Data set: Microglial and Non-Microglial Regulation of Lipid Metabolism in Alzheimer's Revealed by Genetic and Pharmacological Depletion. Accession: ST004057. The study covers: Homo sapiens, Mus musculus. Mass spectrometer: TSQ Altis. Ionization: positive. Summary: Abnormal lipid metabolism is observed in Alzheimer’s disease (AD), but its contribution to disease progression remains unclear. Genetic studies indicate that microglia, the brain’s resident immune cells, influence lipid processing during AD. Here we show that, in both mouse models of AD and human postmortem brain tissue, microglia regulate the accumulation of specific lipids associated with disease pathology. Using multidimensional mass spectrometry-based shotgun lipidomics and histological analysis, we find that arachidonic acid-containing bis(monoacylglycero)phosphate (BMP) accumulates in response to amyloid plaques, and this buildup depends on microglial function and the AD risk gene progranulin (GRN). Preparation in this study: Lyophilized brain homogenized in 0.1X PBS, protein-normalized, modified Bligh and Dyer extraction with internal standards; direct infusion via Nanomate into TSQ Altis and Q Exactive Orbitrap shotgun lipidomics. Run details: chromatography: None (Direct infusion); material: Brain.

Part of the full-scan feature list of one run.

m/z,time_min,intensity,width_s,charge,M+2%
732.0,5.44,7.4e5,2,-,-
968.4,5.44,5.2e5,10,-,-
654.5,5.44,4.4e5,14,-,-
759.7,5.46,5.5e5,6,-,-
636.1,5.46,4.4e5,30,-,-
963.2,5.46,4.2e5,4,-,-
830.6,5.47,1.6e6,3,-,-
644.0,5.47,4.8e5,14,-,-
852.2,5.50,5.1e5,14,-,-
833.5,5.50,4.4e5,38,-,-
714.2,5.51,5.9e5,9,-,-
807.0,5.51,5.2e5,7,-,-
858.8,5.51,5.1e5,5,-,-
968.7,5.51,4.4e5,10,1,-
777.6,5.52,6.9e5,17,-,-
862.5,5.52,5.5e5,10,-,-
964.5,5.52,4.6e5,22,-,-
749.5,5.54,4.7e5,14,-,-
836.3,5.54,4.2e5,3,-,-
808.9,5.54,4.2e5,6,-,-
772.4,5.55,7.8e5,25,-,-
804.7,5.56,6.5e5,8,-,-
951.7,5.56,5.7e5,5,-,-
952.5,5.56,5.5e5,5,1,-
873.5,5.56,5.3e5,7,-,-
843.6,5.58,8.4e5,8,-,-
718.9,5.58,6.2e5,18,-,-
926.4,5.58,4.7e5,13,-,-
889.5,5.62,6.1e5,10,-,-
779.3,5.62,5.2e5,12,-,-
838.3,5.62,5.0e5,13,-,-
623.0,5.62,4.5e5,290,1,-
804.4,5.63,8.3e5,22,-,-
909.7,5.63,4.6e5,12,-,-
825.4,5.64,8.7e5,4,-,-
904.3,5.64,5.3e5,5,-,-
606.3,5.66,1.0e6,13,-,-
728.8,5.66,5.5e5,10,-,-
679.7,5.66,4.5e5,8,-,-
752.3,5.67,6.6e5,9,-,-
